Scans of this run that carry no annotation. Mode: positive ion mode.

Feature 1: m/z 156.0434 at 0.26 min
(156.0447, 100) (135.5263, 13)

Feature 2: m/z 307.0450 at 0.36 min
(307.0444, 100) (174.0424, 25) (132.1015, 18) (174.9980, 14) (217.0694, 12) (136.0772, 11) (162.1107, 9) (262.1352, 8) (112.9984, 7) (174.0776, 7)
(219.0165, 7) (90.8999, 7) (237.0313, 7) (292.1125, 7) (272.0162, 7) (112.8983, 6) (214.0495, 6) (134.0468, 6) (271.9512, 6) (185.0588, 5)
(96.9236, 5) (182.0742, 5)

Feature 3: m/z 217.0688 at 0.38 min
(217.0687, 100) (85.0300, 15) (183.0101, 11) (128.9839, 8) (90.0550, 8) (118.0812, 7) (182.9746, 7) (201.0069, 7) (200.1213, 7) (110.9807, 7)
(170.0697, 7) (190.9792, 6) (193.0032, 6) (126.0225, 6) (99.0465, 5) (159.0643, 5) (132.0907, 5) (209.0253, 5) (154.0776, 4) (166.0105, 4)
(210.9991, 3)

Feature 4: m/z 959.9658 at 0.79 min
(959.9673, 100) (922.0195, 33) (599.9841, 19) (418.2496, 17) (383.8925, 17) (287.0039, 16) (923.0333, 15) (824.5803, 14) (166.0847, 13) (957.9890, 13)
(180.9934, 12) (498.9446, 12) (279.9489, 12) (240.8897, 11) (245.9370, 11) (911.9966, 11) (179.9575, 11) (307.0634, 11) (591.1995, 10) (369.9728, 10)
(785.7368, 9) (790.0092, 9)

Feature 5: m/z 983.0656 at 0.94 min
(922.0101, 100) (923.0212, 24) (807.9771, 12) (733.9156, 11) (677.9648, 11) (773.3118, 10) (921.5995, 10) (922.9504, 9) (921.8760, 8) (463.0928, 8)
(271.0194, 8) (644.5741, 7) (854.0785, 7) (340.9310, 7) (731.0729, 7) (135.0037, 6) (411.9370, 6) (794.4702, 6) (320.9157, 6) (678.9908, 6)
(928.8487, 6) (286.9944, 6)

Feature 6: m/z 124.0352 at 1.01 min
(84.9590, 100) (78.0329, 64)

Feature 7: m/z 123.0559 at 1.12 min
(123.0560, 100) (83.0217, 10)

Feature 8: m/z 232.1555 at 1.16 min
(232.1534, 100) (162.9687, 16) (85.0277, 11) (141.9827, 9) (180.9811, 9) (227.9622, 9) (208.9729, 8) (109.0647, 8) (115.0400, 7) (164.9853, 7)
(190.9628, 6) (191.9392, 6) (107.9185, 4)

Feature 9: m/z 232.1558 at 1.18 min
(232.1585, 100) (173.0799, 19) (162.9698, 14) (174.0843, 11) (181.0435, 10) (208.9812, 9) (85.0292, 9) (220.1352, 8) (192.9827, 7) (223.0089, 7)
(144.1004, 7) (113.9658, 6) (229.0009, 5) (217.1116, 5)

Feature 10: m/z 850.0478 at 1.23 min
(807.9997, 100) (850.0502, 35) (807.9406, 28) (693.9844, 18) (809.0023, 17) (807.8644, 13) (243.9459, 13) (367.1124, 11) (184.9644, 10) (245.9408, 10)
(227.9325, 9) (246.9166, 9) (671.8536, 9) (469.9574, 9) (582.2396, 9) (634.9490, 9) (725.4155, 9) (667.8116, 8) (675.9697, 8) (165.9581, 8)
(343.2783, 8) (639.3289, 8)

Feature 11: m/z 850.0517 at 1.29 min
(807.9981, 100) (850.0457, 53) (460.9878, 10) (809.0284, 10) (319.8939, 10) (543.9891, 10) (675.9836, 9) (583.9761, 9) (799.0093, 8) (809.0697, 8)
(440.3276, 8) (659.9524, 8) (811.0183, 8) (713.6089, 8) (310.9817, 7) (369.8329, 7) (809.0019, 7) (693.9941, 7) (432.9259, 7) (833.2686, 7)
(187.0540, 7) (440.9790, 7)

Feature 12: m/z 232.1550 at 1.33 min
(232.1537, 100) (173.0831, 24) (85.0287, 15) (173.0659, 10) (180.9890, 10) (144.9625, 9) (208.9689, 9) (149.0150, 9) (162.9713, 7) (161.9604, 7)
(211.9401, 7) (172.9094, 4)

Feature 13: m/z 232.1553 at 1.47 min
(232.1582, 100) (85.0291, 25) (117.9606, 12) (127.0754, 8) (174.0921, 7) (144.1081, 6) (190.9604, 5) (173.0864, 5) (179.9723, 4) (180.9879, 4)

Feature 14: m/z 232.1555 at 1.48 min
(232.1530, 100) (85.0286, 17) (173.0777, 7) (220.9128, 5) (116.9924, 5) (203.9962, 5) (158.9616, 5) (157.9846, 4) (208.9581, 4) (178.0089, 3)
(190.9591, 3)

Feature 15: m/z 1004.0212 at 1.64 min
(943.9942, 100) (944.9911, 31) (371.9597, 12) (631.3562, 11) (112.0319, 11) (547.8593, 10) (86.1007, 9) (528.3222, 9) (551.0991, 9) (943.8288, 8)
(135.0020, 7) (479.5302, 7) (553.8572, 7) (761.3242, 7) (930.0870, 7) (493.4877, 6) (657.9318, 6) (668.7722, 6) (706.6251, 6) (783.9409, 6)
(459.9175, 6) (922.0055, 6)

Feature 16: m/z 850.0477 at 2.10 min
(808.0085, 100) (850.0552, 42) (807.9409, 19) (808.9984, 10) (108.9176, 9) (266.9330, 9) (451.9397, 9) (271.9314, 8) (541.8271, 8) (672.1757, 8)
(681.9496, 8) (693.7831, 8) (293.0269, 8) (425.1955, 7) (115.0334, 7) (346.9715, 7) (631.9663, 7) (655.9799, 6) (532.7925, 6) (790.7004, 6)
(811.0414, 6) (819.9368, 6)

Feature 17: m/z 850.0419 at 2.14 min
(807.9928, 100) (850.0488, 62) (675.9976, 27) (809.0168, 23) (451.9693, 22) (325.1425, 21) (322.0037, 15) (275.9678, 13) (694.9775, 13) (328.9709, 11)
(248.9188, 11) (245.9363, 10) (115.0386, 10) (695.9075, 10) (727.5217, 10) (245.9034, 10) (210.2245, 9) (543.9684, 8) (583.9504, 8) (448.1287, 8)
(633.9216, 8) (721.8851, 8)

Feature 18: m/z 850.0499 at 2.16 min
(807.9948, 100) (809.0037, 43) (245.9408, 14) (693.9672, 13) (583.9667, 11) (727.3846, 11) (807.8577, 11) (341.0147, 10) (807.9325, 10) (429.9737, 10)
(604.9626, 9) (583.6150, 9) (165.9399, 9) (368.9674, 8) (588.5301, 8) (394.9228, 8) (603.9702, 8) (647.0351, 8) (655.9796, 8) (813.2292, 8)
(378.9736, 7) (523.9792, 7)

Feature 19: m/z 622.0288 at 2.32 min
(622.0296, 100) (540.0059, 10) (212.9177, 5) (393.9656, 4) (476.0091, 4) (477.9934, 4) (558.0196, 4) (291.9399, 4) (289.9508, 4) (371.9784, 4)
(290.0056, 3) (290.9281, 3) (311.9446, 3) (267.9448, 3) (412.6628, 3) (537.9437, 3) (254.9289, 3) (288.9338, 3) (136.0642, 3) (446.9783, 3)
(247.9997, 2) (530.8561, 2)

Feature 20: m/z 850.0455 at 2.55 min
(808.0013, 100) (850.0448, 28) (809.0004, 15) (675.9754, 14) (299.9216, 12) (524.4810, 9) (543.9077, 9) (463.4252, 8) (808.4885, 8) (623.9048, 8)
(653.0201, 8) (246.9244, 8) (601.4324, 8) (236.9779, 8) (337.9464, 8) (563.9485, 7) (236.9603, 7) (672.4861, 7) (441.9990, 7) (707.6154, 7)
(543.9505, 6) (368.9758, 6)

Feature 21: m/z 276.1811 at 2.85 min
(276.1823, 100) (85.0288, 38) (246.1385, 9) (145.0488, 7) (237.9537, 6) (158.0246, 6) (185.0147, 5) (234.9810, 5) (239.1907, 5) (218.1141, 5)
(232.9235, 5) (251.9449, 5) (272.1917, 5) (145.0205, 4) (252.9449, 4) (154.0739, 4) (274.1669, 4) (144.1048, 4) (229.0676, 3)

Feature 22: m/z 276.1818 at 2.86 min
(276.1819, 100) (85.0292, 18) (217.1101, 7) (183.9082, 4) (270.9801, 4) (145.1043, 4) (221.8045, 4) (176.0885, 4) (209.0247, 4) (254.1699, 4)
(198.9288, 4) (132.0076, 3) (107.0726, 3) (190.0411, 3) (142.0196, 3) (195.1177, 3) (139.0332, 3) (143.1181, 3) (171.0001, 2) (134.9709, 2)
(183.0724, 2) (82.0576, 2)

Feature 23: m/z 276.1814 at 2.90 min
(276.1820, 100) (85.0278, 14) (217.1051, 8) (218.1123, 4) (144.1042, 4) (84.9616, 4) (145.0539, 4) (258.1502, 3) (103.0564, 3) (189.0850, 3)
(274.2392, 3) (259.0710, 3) (99.0993, 2) (128.0527, 2) (133.0873, 2) (158.0261, 2) (181.9744, 2) (203.0260, 2) (204.1256, 2) (171.0206, 2)
(210.9439, 2) (211.9331, 1)

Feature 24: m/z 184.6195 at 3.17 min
(110.0758, 100) (86.0986, 38) (166.0619, 19) (138.0678, 15) (143.0857, 14) (83.0530, 13) (139.0627, 12) (124.0272, 10) (111.0762, 8) (153.1887, 8)
(159.9693, 8) (137.0978, 7) (156.0741, 7) (140.0390, 5)

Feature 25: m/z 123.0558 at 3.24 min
(123.0548, 100) (99.5358, 10)

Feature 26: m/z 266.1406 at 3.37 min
(85.0285, 100) (166.0893, 83) (217.0600, 78) (237.0316, 62) (86.0995, 51) (207.0630, 51) (192.9851, 49) (217.0044, 40) (130.0496, 39) (151.0224, 39)
(187.0831, 37) (254.1441, 36) (160.0763, 35) (224.1366, 35) (114.0519, 33) (264.0582, 32) (149.0712, 29) (263.8960, 28) (84.9549, 24) (86.0303, 22)
(193.0062, 22) (257.0330, 21)

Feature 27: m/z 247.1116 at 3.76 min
(247.1138, 100) (144.0837, 43) (230.0831, 19) (173.0200, 15) (178.0794, 14) (230.9747, 12) (186.1174, 12) (104.0703, 11) (145.0484, 11) (127.0472, 10)
(101.0444, 10) (188.0746, 10) (102.0318, 10) (229.2029, 10) (179.9865, 9) (150.9675, 9) (210.9181, 8) (218.9971, 7)

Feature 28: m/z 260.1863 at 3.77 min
(260.1850, 100) (85.0295, 18) (201.1159, 11) (99.0819, 3) (252.0726, 3) (123.1166, 3) (142.0852, 3) (85.0116, 2) (223.1089, 2) (239.0396, 2)
(186.9884, 2) (187.0664, 2) (215.1232, 2) (165.0122, 2) (243.0885, 2) (140.1173, 2) (202.1180, 2) (86.0341, 2) (191.0817, 2) (202.9987, 2)
(117.0937, 2) (151.0405, 1)

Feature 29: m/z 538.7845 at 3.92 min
(129.1029, 100) (215.1407, 37) (244.1221, 33) (509.9940, 28) (536.9880, 23) (213.0931, 23) (534.0231, 20) (84.0796, 20) (510.5319, 20) (392.1938, 19)
(536.2390, 18) (536.8468, 18) (444.2128, 18) (185.0927, 17) (103.1224, 16) (405.2334, 16) (486.3856, 16) (418.2604, 16) (247.9327, 15) (514.8141, 15)
(165.1002, 15) (529.3365, 15)

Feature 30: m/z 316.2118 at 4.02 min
(316.2091, 100) (149.0595, 41) (99.0790, 31) (132.0111, 26) (306.6672, 13) (105.0338, 10) (262.0957, 8) (209.1003, 8) (159.0630, 7) (281.0333, 7)
(81.0681, 6) (233.9625, 6) (121.0853, 6) (256.1024, 6) (155.1089, 6) (170.0835, 6) (293.1137, 6) (257.1291, 6) (166.9755, 5) (233.1601, 5)
(110.0680, 5) (150.1577, 5)

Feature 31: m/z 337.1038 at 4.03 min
(337.1028, 100) (162.0667, 14) (248.0092, 13) (157.9542, 13) (142.0879, 12) (269.7809, 12) (335.1484, 12) (148.9911, 11) (289.0770, 11) (307.2661, 10)
(130.9965, 10) (143.0367, 10) (273.2016, 9) (213.0206, 9) (219.1651, 9) (234.1042, 9) (236.0679, 9) (238.0144, 9) (276.9969, 8) (303.1213, 8)
(316.0693, 8) (317.1666, 8)

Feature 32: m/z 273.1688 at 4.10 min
(273.1676, 100) (222.0304, 10) (102.0559, 9) (271.1126, 9) (139.0266, 7) (161.0247, 7) (184.0755, 6) (204.2160, 6) (212.9749, 6) (168.9874, 5)
(209.0455, 5) (244.9038, 5) (215.1496, 3)

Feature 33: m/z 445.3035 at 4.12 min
(233.1492, 100) (445.3097, 52) (86.0981, 17) (120.0829, 17) (309.2438, 16) (410.3073, 16) (372.8864, 14) (358.9948, 13) (427.3027, 13) (145.0584, 13)
(213.1312, 13) (415.7878, 13) (197.1325, 12) (443.2635, 11) (229.1613, 11) (443.6752, 11) (289.0718, 10) (207.9273, 10) (214.1662, 10) (185.1688, 9)
(185.1523, 9) (287.1082, 9)

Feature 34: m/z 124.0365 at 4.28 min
(84.0817, 100) (84.9613, 96)

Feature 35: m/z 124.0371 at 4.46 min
(80.0490, 100) (124.0394, 96) (84.9598, 54)

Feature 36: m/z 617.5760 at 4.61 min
(237.1375, 100) (209.1336, 76) (129.1040, 59) (159.0929, 53) (220.1124, 53) (573.8074, 49) (513.2795, 46) (540.0123, 44) (350.2133, 42) (229.1265, 41)
(500.2524, 41) (175.1063, 40) (132.1005, 38) (386.1932, 38) (599.0250, 38) (166.0623, 36) (138.0686, 35) (86.1002, 33) (245.9396, 33) (555.2838, 33)
(574.5591, 32) (574.7944, 31)

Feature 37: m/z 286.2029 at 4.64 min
(286.2003, 100) (85.0291, 40) (227.1242, 37) (219.0680, 11) (221.0324, 9) (265.0900, 8) (227.0155, 7) (280.1165, 7) (130.9978, 7) (144.1010, 7)
(268.1057, 7) (265.1259, 6) (263.0683, 6) (215.0622, 5) (257.0675, 5) (157.0210, 5) (206.9668, 5) (274.0090, 5) (268.2605, 5) (274.1078, 4)

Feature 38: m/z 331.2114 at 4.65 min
(331.2094, 100) (329.1943, 13) (149.0573, 8) (171.0646, 6) (248.0099, 6) (245.1301, 6) (85.0268, 5) (151.0103, 5) (300.1977, 5) (105.0346, 5)
(140.0682, 5) (201.9950, 5) (256.0089, 5) (297.1801, 5) (151.0938, 5) (213.0435, 5) (140.9962, 4) (174.9668, 4) (315.1205, 4) (329.1286, 4)
(150.0804, 4) (284.0448, 3)

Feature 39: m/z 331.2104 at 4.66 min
(331.2085, 100) (109.1020, 19) (329.1924, 15) (149.0599, 9) (127.1116, 7) (85.0278, 6) (110.1050, 4) (273.1285, 4) (288.0135, 4) (307.1237, 3)
(128.1112, 3) (210.8869, 3) (256.0058, 3) (329.1421, 3) (127.0893, 3) (162.9878, 3) (248.0799, 3) (260.0498, 3) (265.0279, 3) (311.2470, 3)
(165.0559, 2) (187.1194, 2)

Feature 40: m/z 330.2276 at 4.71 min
(330.2270, 100) (109.1021, 66) (149.0590, 25) (127.1153, 23) (234.8115, 17) (249.1132, 17) (133.0621, 15) (227.0463, 15) (256.0117, 14) (311.0963, 14)
(301.9635, 13) (195.1448, 11) (302.9955, 11) (328.1082, 11) (321.1446, 11) (101.0809, 9) (127.0833, 9) (228.9912, 9) (231.1191, 9) (323.9926, 9)
(153.0045, 9) (309.0564, 7)

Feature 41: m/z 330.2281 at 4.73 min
(85.0289, 100) (109.1029, 92) (184.0426, 92) (323.0000, 73) (287.1374, 63) (199.0105, 58) (147.1221, 53) (110.0695, 48) (306.9826, 47) (229.1566, 45)
(135.0491, 44) (213.1084, 44) (149.0587, 42) (165.0521, 42) (271.0953, 42) (127.1094, 40) (148.0922, 40) (168.1125, 40) (177.0881, 40) (226.9803, 40)
(271.1485, 40) (120.0774, 37)

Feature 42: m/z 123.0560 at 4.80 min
(123.0553, 100) (88.0234, 11) (106.0745, 5) (98.9941, 5) (99.1171, 4) (97.0314, 4)

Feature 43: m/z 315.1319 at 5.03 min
(255.1139, 100) (227.1193, 53) (297.1335, 43) (287.1518, 37) (315.1310, 31) (173.0810, 20) (241.1344, 16) (259.1543, 16) (149.0675, 16) (107.0803, 15)
(295.1759, 15) (186.0325, 12) (247.0157, 12) (256.1231, 12) (282.1168, 12) (298.1479, 12) (251.1192, 11) (98.1103, 11) (183.0929, 11) (169.0757, 10)
(211.0921, 10) (212.0909, 10)

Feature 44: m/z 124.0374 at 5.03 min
(124.0392, 100) (114.0182, 14) (78.0336, 10)

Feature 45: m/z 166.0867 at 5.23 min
(166.0888, 100) (144.0005, 16) (84.9593, 14) (102.9706, 12) (151.0647, 7) (125.9842, 5) (161.9990, 5) (151.0903, 5) (95.0668, 5) (164.0583, 5)
(145.0003, 4) (164.2097, 4) (80.9504, 4) (150.0656, 4) (119.0852, 4) (120.0774, 4) (96.0810, 3) (123.0796, 3) (131.0020, 3) (163.0154, 3)

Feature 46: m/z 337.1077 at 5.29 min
(337.1076, 100) (331.2153, 11) (307.9352, 9) (319.3026, 9) (266.0911, 8) (238.9985, 8) (248.8629, 8) (317.2178, 8) (284.9176, 7) (239.0995, 6)
(218.8739, 6) (118.0007, 6) (212.9826, 5) (293.1663, 5) (293.2086, 5) (275.1188, 5) (303.1858, 4) (106.0710, 4) (262.8944, 4) (282.1217, 4)
(318.2232, 4) (320.1024, 4)

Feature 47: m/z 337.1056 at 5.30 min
(337.1039, 100) (237.0854, 23) (335.1913, 15) (215.0157, 14) (263.0059, 12) (297.0056, 12) (312.9091, 12) (170.0229, 12) (148.0813, 11) (79.0377, 11)
(163.1100, 11) (190.9574, 11) (201.0612, 11) (229.0490, 10) (149.0979, 9) (263.0830, 9) (158.9930, 9) (275.0666, 9) (307.0994, 9) (186.1059, 8)
(158.9005, 8) (180.9574, 8)

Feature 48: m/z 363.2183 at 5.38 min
(363.2146, 100) (345.2036, 21) (121.0650, 20) (171.1194, 17) (281.1901, 17) (361.2027, 16) (309.1855, 13) (163.1156, 12) (159.1177, 11) (97.0658, 11)
(191.1044, 11) (327.1963, 10) (299.1942, 10) (181.0963, 10) (265.0930, 10) (281.1405, 10) (133.0957, 9) (304.2017, 9) (205.1231, 9) (267.1593, 9)
(135.0669, 8) (311.1501, 8)

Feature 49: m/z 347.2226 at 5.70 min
(347.2236, 100) (123.0796, 16) (329.2132, 15) (163.1106, 15) (171.1182, 15) (149.0970, 11) (250.9777, 10) (81.0710, 9) (330.2129, 9) (311.1992, 9)
(177.1283, 8) (233.1190, 8) (135.1162, 8) (183.1189, 7) (80.9282, 7) (131.0859, 7) (247.1694, 7) (317.0480, 7) (84.0819, 7) (247.9798, 7)
(97.0641, 7) (157.1010, 7)

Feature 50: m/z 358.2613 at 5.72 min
(358.2567, 100) (85.0279, 15) (197.0863, 14) (145.0542, 14) (356.1835, 13) (137.1342, 12) (214.1124, 11) (320.9468, 10) (179.1464, 10) (281.0723, 9)
(222.0414, 9) (289.0044, 9) (229.1213, 9) (325.9872, 9) (232.1451, 8) (144.1057, 8) (260.9270, 8) (339.3574, 8) (216.8656, 7) (236.9366, 7)
(244.0350, 7) (336.0713, 7)

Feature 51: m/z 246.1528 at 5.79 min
(142.1596, 100) (229.1285, 100) (230.1286, 85) (183.0246, 62) (144.9932, 52) (200.1079, 50) (154.1237, 48) (166.9743, 48) (105.0007, 46) (135.0799, 46)
(210.1315, 46) (80.9459, 44) (83.0871, 44) (198.9881, 44) (223.0092, 38) (79.0498, 37) (203.9796, 37) (182.9128, 27)

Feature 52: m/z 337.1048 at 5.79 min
(337.1031, 100) (255.2241, 20) (224.0153, 15) (335.1939, 12) (170.9986, 12) (260.0558, 11) (190.9683, 11) (179.0021, 10) (291.8021, 10) (313.1577, 10)
(303.9941, 10) (191.1436, 9) (281.0101, 9) (138.1757, 9) (200.9680, 9) (310.9336, 9) (279.2309, 9) (319.0822, 9) (207.1801, 8) (316.9969, 8)
(333.2346, 8) (319.0402, 8)

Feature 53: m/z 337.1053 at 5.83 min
(337.1024, 100) (234.1533, 16) (335.1832, 15) (131.0856, 13) (85.1004, 13) (165.0902, 13) (335.3269, 12) (115.0376, 12) (226.9995, 12) (131.0032, 11)
(335.2214, 11) (123.0275, 11) (215.0110, 11) (210.9000, 10) (237.0818, 10) (331.2064, 10) (220.8568, 9) (301.2118, 8) (302.8781, 8) (311.6708, 8)
(318.0033, 6) (229.9045, 5)

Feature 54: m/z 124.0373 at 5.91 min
(124.0400, 100) (113.0310, 14) (84.9605, 13)

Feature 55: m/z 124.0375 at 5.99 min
(124.0406, 100) (107.9164, 46) (113.0351, 43)

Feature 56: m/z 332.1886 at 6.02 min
(332.1906, 100) (279.9881, 10) (97.0645, 10) (230.1231, 9) (294.2750, 8) (190.0154, 7) (193.0129, 7) (81.0313, 7) (113.0061, 7) (258.1086, 7)
(167.9768, 7) (277.0276, 7) (312.7224, 7) (301.1498, 6) (135.0044, 6) (178.1254, 6) (195.0854, 6) (213.0535, 6) (85.0100, 6) (154.1300, 6)
(189.0892, 6) (194.9080, 6)

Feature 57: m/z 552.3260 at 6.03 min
(184.0737, 100) (552.3306, 82) (104.1093, 19) (534.3162, 19) (442.4919, 12) (403.1752, 12) (528.5020, 11) (509.5934, 11) (549.2947, 11) (468.2287, 10)
(533.2029, 10) (397.9346, 9) (499.0529, 9) (438.9218, 9) (452.2315, 9) (125.0052, 9) (549.2035, 8) (533.2316, 8) (125.0961, 7) (153.0394, 7)
(536.0032, 7) (139.1136, 7)

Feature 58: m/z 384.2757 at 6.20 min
(384.2762, 100) (85.0299, 18) (144.1071, 6) (163.1475, 5) (307.1892, 4) (369.0764, 3) (204.1312, 3) (350.6978, 3) (382.2552, 3) (313.2160, 3)
(181.0823, 3) (330.1137, 3) (365.2770, 3) (149.1017, 3) (239.9915, 3) (316.9951, 3) (325.1276, 3) (318.0552, 3) (363.6559, 3) (233.1759, 2)
(327.1817, 2) (205.1597, 2)

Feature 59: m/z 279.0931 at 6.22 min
(279.0926, 100) (219.0576, 56) (201.0485, 26) (202.0469, 12) (171.0368, 10) (258.0758, 8) (149.0150, 8) (173.0553, 7) (244.0277, 7) (215.0473, 6)
(157.0694, 6) (197.0478, 6) (178.1017, 6) (197.0131, 5) (188.1510, 5) (200.9692, 5) (263.1263, 5) (143.0598, 5) (129.0672, 5) (206.9677, 4)
(217.7628, 4) (252.0652, 4)

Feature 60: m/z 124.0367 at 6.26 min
(124.0368, 100) (99.0208, 85) (84.9637, 60) (80.0492, 32)

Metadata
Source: Mus musculus
Mass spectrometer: maXis
Sample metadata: material: placenta; treatment: saline, no Streptococcus
Title: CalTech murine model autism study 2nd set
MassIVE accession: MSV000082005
